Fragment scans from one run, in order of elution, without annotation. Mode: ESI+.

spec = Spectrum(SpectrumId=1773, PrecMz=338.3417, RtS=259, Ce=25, peak_list=[(81.0706, 22), (83.0864, 23), (88.1126, 100), (95.0862, 26), (97.0653, 15), (97.1017, 26), (109.1013, 14), (111.1177, 24), (135.1169, 14), (149.1328, 13), (205.8420, 12), (254.2480, 13), (260.7648, 13), (303.3039, 25), (321.3158, 42), (327.8083, 14), (338.3411, 93)])

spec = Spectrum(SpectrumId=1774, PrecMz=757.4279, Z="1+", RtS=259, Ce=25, peak_list=[(207.2457, 100), (228.1651, 96), (455.8727, 92), (463.1867, 90)])

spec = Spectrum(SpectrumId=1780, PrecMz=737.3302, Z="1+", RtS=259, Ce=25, peak_list=[(88.9937, 9), (148.1207, 8), (197.8836, 10), (737.3295, 100)])

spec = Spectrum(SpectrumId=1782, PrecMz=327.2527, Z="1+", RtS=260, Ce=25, peak_list=[(89.0601, 41), (95.0859, 46), (123.1167, 38), (127.1121, 100), (142.9886, 32), (320.3893, 36), (327.2518, 90)])

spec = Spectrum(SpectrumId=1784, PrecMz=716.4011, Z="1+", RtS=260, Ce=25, peak_list=[(119.0859, 100), (133.0647, 6), (303.1801, 8)])

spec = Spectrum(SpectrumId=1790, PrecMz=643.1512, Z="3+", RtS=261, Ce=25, peak_list=[(87.0446, 53), (97.4821, 98), (104.3066, 38), (109.9906, 41), (117.0913, 100), (137.1064, 52), (158.6412, 38), (175.1336, 86), (175.1503, 40), (180.0164, 39), (208.6888, 40), (563.6097, 47), (924.2450, 51), (1552.2759, 49)])

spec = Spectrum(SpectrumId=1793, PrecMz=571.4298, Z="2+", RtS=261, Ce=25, peak_list=[(89.0601, 100), (97.4286, 27), (109.9884, 28), (113.3838, 26), (133.0858, 78), (177.1122, 50), (188.1622, 24), (256.1537, 23), (577.2698, 26), (580.4466, 59), (580.5375, 49), (591.8362, 25), (738.6384, 25), (1075.3433, 30)])

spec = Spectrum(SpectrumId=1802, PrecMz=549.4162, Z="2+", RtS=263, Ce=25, peak_list=[(81.0605, 29), (86.0840, 26), (89.0602, 92), (92.2852, 28), (93.4700, 28), (97.4826, 100), (116.8215, 28), (133.0859, 71), (177.1124, 37), (177.5614, 30), (208.3230, 30), (357.6084, 31), (523.4195, 28), (742.3060, 34)])

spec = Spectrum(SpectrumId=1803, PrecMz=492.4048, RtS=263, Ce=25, peak_list=[(102.1282, 100), (102.1345, 35), (118.8553, 36), (162.1907, 38), (184.0365, 38), (300.2238, 42)])

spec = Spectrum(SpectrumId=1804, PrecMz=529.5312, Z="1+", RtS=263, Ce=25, peak_list=[(104.1073, 29), (184.0733, 52), (256.2632, 100), (284.2940, 79), (344.2772, 22)])

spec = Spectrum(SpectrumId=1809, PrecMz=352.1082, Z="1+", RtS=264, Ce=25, peak_list=[(102.1283, 100), (230.0166, 5), (265.7885, 4), (311.1327, 4)])

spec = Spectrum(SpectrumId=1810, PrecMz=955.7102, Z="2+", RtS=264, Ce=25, peak_list=[(77.3208, 11), (87.0447, 41), (97.4806, 20), (99.0813, 15), (101.0966, 12), (108.0864, 17), (115.0757, 38), (117.0913, 100), (157.1224, 25), (175.1330, 65), (197.0263, 11), (197.9735, 12), (233.1747, 32), (260.3384, 12), (333.5706, 14), (504.1065, 13), (1141.8091, 15), (1668.3727, 14)])

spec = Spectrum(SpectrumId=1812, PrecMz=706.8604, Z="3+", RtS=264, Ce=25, peak_list=[(76.2001, 60), (81.8517, 53), (97.4841, 72), (103.6990, 56), (115.9224, 54), (117.0911, 100), (142.3838, 57), (175.1335, 88), (181.3200, 62), (233.1758, 68), (468.9167, 71), (617.1467, 65), (656.1743, 79), (745.1805, 63), (767.1662, 58), (1153.8495, 64), (1374.5497, 79), (1660.7039, 68)])

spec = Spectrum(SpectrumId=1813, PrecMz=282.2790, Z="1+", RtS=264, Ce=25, peak_list=[(86.2590, 22), (97.4825, 59), (131.7445, 26), (140.9013, 23), (214.0064, 48), (282.2786, 100)])

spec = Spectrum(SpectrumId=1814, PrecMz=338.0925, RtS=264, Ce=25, peak_list=[(83.0265, 27), (83.0865, 38), (88.1129, 100), (95.0864, 29), (97.1018, 59), (98.9341, 28), (111.1168, 34), (114.0922, 36), (174.2161, 25), (175.9710, 27), (199.8014, 29), (237.1522, 30), (303.3041, 39), (321.3147, 32)])

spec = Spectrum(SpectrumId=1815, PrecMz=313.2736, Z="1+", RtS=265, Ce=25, peak_list=[(244.8697, 63), (313.2742, 100)])

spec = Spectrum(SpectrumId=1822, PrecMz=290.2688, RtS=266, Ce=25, peak_list=[(82.5977, 5), (86.5971, 6), (97.4828, 19), (190.2963, 6), (242.2487, 15), (290.2684, 100)])

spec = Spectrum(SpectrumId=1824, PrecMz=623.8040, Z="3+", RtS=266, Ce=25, peak_list=[(97.4852, 99), (152.4714, 78), (203.1891, 79), (384.7438, 82), (604.1517, 78), (738.7941, 82), (762.4655, 84), (831.2896, 99), (1051.3174, 80), (1204.3721, 86), (1524.6488, 100)])

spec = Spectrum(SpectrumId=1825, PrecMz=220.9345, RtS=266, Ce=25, peak_list=[(90.9772, 100), (119.9453, 6), (203.1807, 12)])

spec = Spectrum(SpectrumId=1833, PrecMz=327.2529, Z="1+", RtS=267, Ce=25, peak_list=[(89.0602, 100), (95.0861, 71), (109.1024, 42), (127.0135, 40), (127.1120, 72), (133.0860, 62), (182.8722, 48), (271.2271, 57), (327.2518, 100)])

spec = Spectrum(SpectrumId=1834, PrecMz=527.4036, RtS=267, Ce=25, peak_list=[(89.0603, 74), (97.4812, 100), (118.5120, 19), (133.0858, 50), (133.7148, 19), (209.4292, 22), (243.5445, 21)])

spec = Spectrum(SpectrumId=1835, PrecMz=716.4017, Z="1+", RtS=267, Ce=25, peak_list=[(112.1348, 14), (119.0857, 100), (266.9767, 18), (519.2356, 18), (525.4197, 18)])

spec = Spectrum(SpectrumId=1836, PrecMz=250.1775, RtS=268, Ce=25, peak_list=[(161.0641, 9), (241.9871, 14), (250.1784, 100)])

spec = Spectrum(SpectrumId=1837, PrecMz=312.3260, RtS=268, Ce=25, peak_list=[(175.0951, 10), (241.0867, 13), (244.8718, 12), (279.7007, 10), (312.3269, 100)])

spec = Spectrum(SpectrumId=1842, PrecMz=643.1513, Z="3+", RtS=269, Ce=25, peak_list=[(78.3036, 14), (87.0446, 30), (97.4841, 35), (101.0968, 23), (108.0862, 34), (115.0760, 37), (117.0913, 100), (151.2190, 13), (157.1221, 19), (175.1331, 51), (233.1745, 34), (236.1503, 12), (236.7081, 14), (254.9948, 14), (289.1331, 14), (454.1355, 15)])

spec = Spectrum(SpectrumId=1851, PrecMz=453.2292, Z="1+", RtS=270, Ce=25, peak_list=[(102.1282, 100)])

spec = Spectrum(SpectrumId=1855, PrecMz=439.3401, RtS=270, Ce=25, peak_list=[(88.1127, 43), (102.1282, 100), (309.1194, 6), (358.3278, 7), (439.3409, 58)])

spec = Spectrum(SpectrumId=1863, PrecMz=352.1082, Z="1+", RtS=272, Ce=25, peak_list=[(102.1283, 100), (148.0437, 4)])

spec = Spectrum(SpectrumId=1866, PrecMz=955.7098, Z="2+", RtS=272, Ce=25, peak_list=[(87.0448, 34), (97.4834, 13), (99.0809, 25), (101.0965, 18), (108.0867, 11), (108.5882, 9), (115.0756, 45), (117.0914, 100), (118.0944, 9), (125.9139, 7), (157.1228, 23), (175.1332, 53), (233.1741, 34), (291.2164, 10), (349.2570, 9), (1185.3741, 8), (1311.6362, 8), (1339.6196, 8)])

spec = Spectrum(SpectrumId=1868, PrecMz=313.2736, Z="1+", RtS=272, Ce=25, peak_list=[(166.0713, 71), (186.9129, 73), (204.7679, 83), (242.2055, 89), (272.7039, 88), (313.2724, 100)])

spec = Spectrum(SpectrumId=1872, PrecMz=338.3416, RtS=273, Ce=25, peak_list=[(75.0417, 13), (83.0862, 33), (88.1128, 95), (95.0862, 24), (97.1018, 29), (109.1016, 16), (125.9820, 17), (135.1170, 19), (303.3041, 22), (321.3159, 21), (338.3407, 100)])

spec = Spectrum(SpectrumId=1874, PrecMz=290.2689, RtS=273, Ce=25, peak_list=[(168.0143, 5), (182.8280, 6), (242.2479, 13), (290.2683, 100)])

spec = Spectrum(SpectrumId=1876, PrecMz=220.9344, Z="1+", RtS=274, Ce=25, peak_list=[(90.9773, 100), (115.9516, 11), (132.9709, 9)])

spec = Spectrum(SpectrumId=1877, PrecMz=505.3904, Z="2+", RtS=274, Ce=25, peak_list=[(78.1351, 35), (84.0529, 32), (88.3056, 33), (89.0602, 56), (90.8030, 31), (96.5136, 36), (97.4804, 100), (97.4862, 33), (131.0970, 35), (133.0863, 39), (205.7235, 33), (312.5957, 34), (409.3203, 39), (627.6558, 32), (645.8713, 45), (844.6669, 36), (921.0781, 37), (957.6364, 39)])

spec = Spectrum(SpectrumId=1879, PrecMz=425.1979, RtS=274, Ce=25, peak_list=[(86.9008, 25), (88.1127, 100), (90.9770, 74), (205.2633, 34), (220.9343, 93)])

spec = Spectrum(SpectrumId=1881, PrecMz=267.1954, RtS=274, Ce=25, peak_list=[(95.0863, 51), (267.1959, 100)])

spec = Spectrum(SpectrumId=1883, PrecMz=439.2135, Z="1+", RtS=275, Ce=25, peak_list=[(88.1127, 42), (102.1283, 100), (197.9055, 7), (331.3355, 6)])

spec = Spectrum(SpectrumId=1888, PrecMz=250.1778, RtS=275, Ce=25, peak_list=[(155.1040, 10), (178.8433, 10), (241.9883, 21), (250.1778, 100)])

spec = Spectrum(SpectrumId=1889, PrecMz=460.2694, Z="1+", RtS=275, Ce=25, peak_list=[(81.8678, 21), (98.0473, 24), (119.0858, 100), (208.9673, 29), (348.0872, 22), (379.0335, 23), (431.2475, 26), (443.1497, 22)])

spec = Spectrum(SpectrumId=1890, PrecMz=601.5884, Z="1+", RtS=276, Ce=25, peak_list=[(102.0111, 11), (147.0864, 12), (256.2645, 100), (284.2944, 42), (598.9819, 14)])

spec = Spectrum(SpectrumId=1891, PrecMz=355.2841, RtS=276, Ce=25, peak_list=[(77.7920, 31), (81.5861, 28), (90.9774, 29), (97.4847, 41), (100.2791, 32), (112.0823, 29), (355.2825, 100)])

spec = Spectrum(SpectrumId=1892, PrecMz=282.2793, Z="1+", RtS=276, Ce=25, peak_list=[(97.4823, 45), (111.7318, 23), (113.9219, 24), (214.0065, 26), (282.2787, 100)])

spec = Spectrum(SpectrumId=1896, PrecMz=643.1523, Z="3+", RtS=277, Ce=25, peak_list=[(87.0448, 31), (97.4788, 18), (97.4844, 22), (99.0807, 20), (101.0966, 22), (108.0863, 41), (115.0759, 44), (117.0916, 100), (137.1069, 23), (157.1220, 29), (166.1281, 28), (175.1326, 69), (233.1748, 56), (291.2176, 20), (538.0030, 16), (729.2255, 19), (844.8783, 15), (1886.0109, 16)])

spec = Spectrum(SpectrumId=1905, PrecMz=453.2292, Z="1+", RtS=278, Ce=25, peak_list=[(102.1282, 100), (316.8706, 5)])

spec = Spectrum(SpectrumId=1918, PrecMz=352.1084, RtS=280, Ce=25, peak_list=[(102.1281, 100), (103.0253, 6), (197.2367, 6), (207.9843, 7)])

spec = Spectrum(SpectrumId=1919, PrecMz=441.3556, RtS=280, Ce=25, peak_list=[(161.0928, 2), (205.8708, 2), (312.2087, 2), (360.0309, 2), (406.3604, 2), (441.3552, 100)])

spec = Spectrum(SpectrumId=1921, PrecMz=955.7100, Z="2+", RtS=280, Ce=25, peak_list=[(87.0446, 37), (97.4807, 15), (99.0810, 32), (101.0965, 12), (108.0863, 15), (115.0757, 43), (117.0914, 100), (137.1069, 10), (157.1221, 18), (175.1327, 57), (233.1742, 33), (291.2169, 15), (297.7144, 10), (309.2280, 12), (1111.5350, 10), (1172.7687, 11), (1195.4374, 11), (1370.4657, 11)])

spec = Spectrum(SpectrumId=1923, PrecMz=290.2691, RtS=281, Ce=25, peak_list=[(97.9784, 6), (171.0942, 6), (242.2480, 14), (247.8967, 6), (277.9078, 6), (290.2681, 100)])

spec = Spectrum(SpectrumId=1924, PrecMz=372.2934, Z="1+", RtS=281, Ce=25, peak_list=[(88.4825, 24), (97.4845, 100), (124.2955, 25), (268.2986, 33), (372.2923, 100)])

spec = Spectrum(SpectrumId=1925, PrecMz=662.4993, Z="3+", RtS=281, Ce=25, peak_list=[(91.0060, 51), (108.0859, 46), (117.0910, 100), (150.9653, 45), (153.6387, 41), (175.1328, 88), (188.0560, 50), (231.0916, 51), (391.4556, 43), (492.7089, 49), (580.5245, 83), (629.1328, 45), (1054.3632, 48), (1706.8972, 54)])

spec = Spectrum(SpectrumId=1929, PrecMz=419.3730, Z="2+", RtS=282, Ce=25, peak_list=[(83.0536, 70), (88.7207, 66), (97.4791, 100), (123.9319, 68), (131.8571, 66), (148.5830, 69), (156.2552, 78), (156.5533, 70), (187.9475, 74)])

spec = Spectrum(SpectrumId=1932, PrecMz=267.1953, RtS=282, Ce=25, peak_list=[(164.9305, 75), (249.1859, 59), (267.1949, 100)])

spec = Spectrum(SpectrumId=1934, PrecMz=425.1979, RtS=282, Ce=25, peak_list=[(88.1128, 47), (90.9771, 35), (97.4812, 100), (134.4964, 21), (135.5312, 20), (174.9266, 20), (179.7151, 22)])

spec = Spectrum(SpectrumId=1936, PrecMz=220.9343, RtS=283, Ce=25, peak_list=[(90.9773, 100), (111.9136, 9), (164.0901, 10)])

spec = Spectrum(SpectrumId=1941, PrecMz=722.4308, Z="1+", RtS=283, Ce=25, peak_list=[(102.1282, 100)])

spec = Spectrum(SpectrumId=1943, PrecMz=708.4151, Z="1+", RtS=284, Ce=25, peak_list=[(88.1127, 100)])

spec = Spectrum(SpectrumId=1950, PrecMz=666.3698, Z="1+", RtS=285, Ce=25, peak_list=[(223.0523, 5), (271.2055, 5), (279.1143, 6), (335.1774, 9), (433.1536, 7), (453.1225, 7), (509.1858, 26), (565.2478, 10), (621.3108, 100)])

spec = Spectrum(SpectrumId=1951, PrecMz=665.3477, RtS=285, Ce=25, peak_list=[(313.8115, 24), (475.8068, 23), (621.3076, 97), (622.3113, 100)])

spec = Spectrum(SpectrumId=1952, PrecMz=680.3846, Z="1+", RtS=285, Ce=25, peak_list=[(223.0519, 6), (271.2058, 5), (279.1141, 5), (335.1762, 6), (433.1554, 7), (453.1218, 7), (509.1871, 23), (565.2488, 11), (621.3109, 100)])

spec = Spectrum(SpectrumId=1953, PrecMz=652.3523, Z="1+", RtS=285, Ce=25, peak_list=[(223.0512, 5), (271.2055, 6), (279.1154, 8), (335.1774, 9), (433.1529, 5), (453.1229, 9), (509.1851, 28), (565.2486, 13), (621.3108, 100)])

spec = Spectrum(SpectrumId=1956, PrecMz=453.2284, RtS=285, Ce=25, peak_list=[(102.1283, 100), (130.1507, 6), (223.0521, 64), (241.0629, 12), (309.3669, 5), (318.9411, 7), (324.8647, 7), (390.6935, 6), (397.0591, 13), (431.2231, 6)])

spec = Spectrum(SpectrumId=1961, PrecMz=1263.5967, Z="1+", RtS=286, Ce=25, peak_list=[(643.2928, 100), (684.3163, 4)])

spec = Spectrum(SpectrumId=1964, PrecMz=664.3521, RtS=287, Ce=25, peak_list=[(184.1532, 10), (187.8841, 8), (259.7518, 10), (282.3322, 11), (428.9135, 10), (439.0394, 10), (509.1813, 29), (564.3812, 12), (565.2466, 15), (621.3091, 100), (646.2281, 10)])

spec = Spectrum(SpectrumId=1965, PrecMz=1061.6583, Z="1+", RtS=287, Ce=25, peak_list=[(284.6985, 5), (342.2332, 5), (441.3552, 100), (575.2864, 5), (643.2961, 6), (817.9328, 4), (838.8563, 5)])

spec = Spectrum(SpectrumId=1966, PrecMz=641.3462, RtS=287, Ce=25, peak_list=[(75.6520, 20), (97.4798, 100), (97.4867, 40), (112.4576, 19), (150.7679, 20), (198.4142, 23), (257.0833, 22), (583.0297, 24)])

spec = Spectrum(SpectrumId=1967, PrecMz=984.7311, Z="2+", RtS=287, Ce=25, peak_list=[(87.0446, 36), (97.4827, 35), (99.0809, 47), (101.0966, 16), (115.0757, 42), (117.0913, 100), (157.1222, 28), (175.1328, 56), (217.1245, 17), (233.1748, 32), (244.3794, 15), (321.8640, 14), (576.2813, 15), (642.7522, 15), (1023.3353, 16), (1236.0658, 16), (1245.0990, 16), (1815.2677, 17)])

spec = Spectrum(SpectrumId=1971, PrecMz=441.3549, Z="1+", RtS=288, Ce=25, peak_list=[(118.8380, 1), (126.8886, 1), (162.1017, 1), (194.7883, 1), (248.8555, 1), (303.1160, 1), (441.3553, 100)])

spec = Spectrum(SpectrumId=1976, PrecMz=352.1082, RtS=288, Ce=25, peak_list=[(88.0917, 12), (102.1282, 100), (252.2680, 12)])

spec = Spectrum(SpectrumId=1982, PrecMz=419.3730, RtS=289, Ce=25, peak_list=[(97.4846, 100), (123.4049, 64), (126.7158, 66), (132.1073, 55), (144.1496, 64), (152.3138, 62), (181.5190, 55), (342.2930, 73)])

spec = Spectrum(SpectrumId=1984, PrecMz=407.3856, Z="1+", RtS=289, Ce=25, peak_list=[(96.0540, 1), (351.3219, 3), (361.3286, 2), (407.3856, 100)])

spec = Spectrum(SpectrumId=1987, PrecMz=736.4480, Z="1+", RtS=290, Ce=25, peak_list=[(116.1438, 100), (136.1012, 13), (137.9997, 13), (224.2841, 13), (346.8367, 14), (359.2237, 17), (434.9463, 15), (618.0734, 14), (641.7412, 14), (685.3360, 20)])

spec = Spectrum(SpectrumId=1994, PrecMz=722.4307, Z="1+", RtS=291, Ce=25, peak_list=[(102.1283, 100)])

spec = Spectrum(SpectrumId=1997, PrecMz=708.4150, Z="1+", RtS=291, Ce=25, peak_list=[(88.1128, 100)])

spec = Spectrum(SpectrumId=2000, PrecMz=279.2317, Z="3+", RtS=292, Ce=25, peak_list=[(80.9486, 85), (81.0705, 18), (92.6737, 11), (95.0858, 26), (97.4793, 23), (98.5858, 11), (109.1011, 10), (119.0864, 13), (121.1016, 19), (141.1273, 17), (163.1137, 12), (243.2128, 11), (261.2207, 27), (279.2324, 100), (286.7419, 12)])

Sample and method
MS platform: Thermo Q Exactive Orbitrap
Run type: pooled QC
Method: positive ion mode
Run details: chromatography: Reversed phase; ACQUITY UPLC CSH C18 (150 x 2.1mm,1.7um); sample source: Renal cancer cells (RCC4) Factor Value[Ion; material: Renal cancer cells (RCC4)
Title: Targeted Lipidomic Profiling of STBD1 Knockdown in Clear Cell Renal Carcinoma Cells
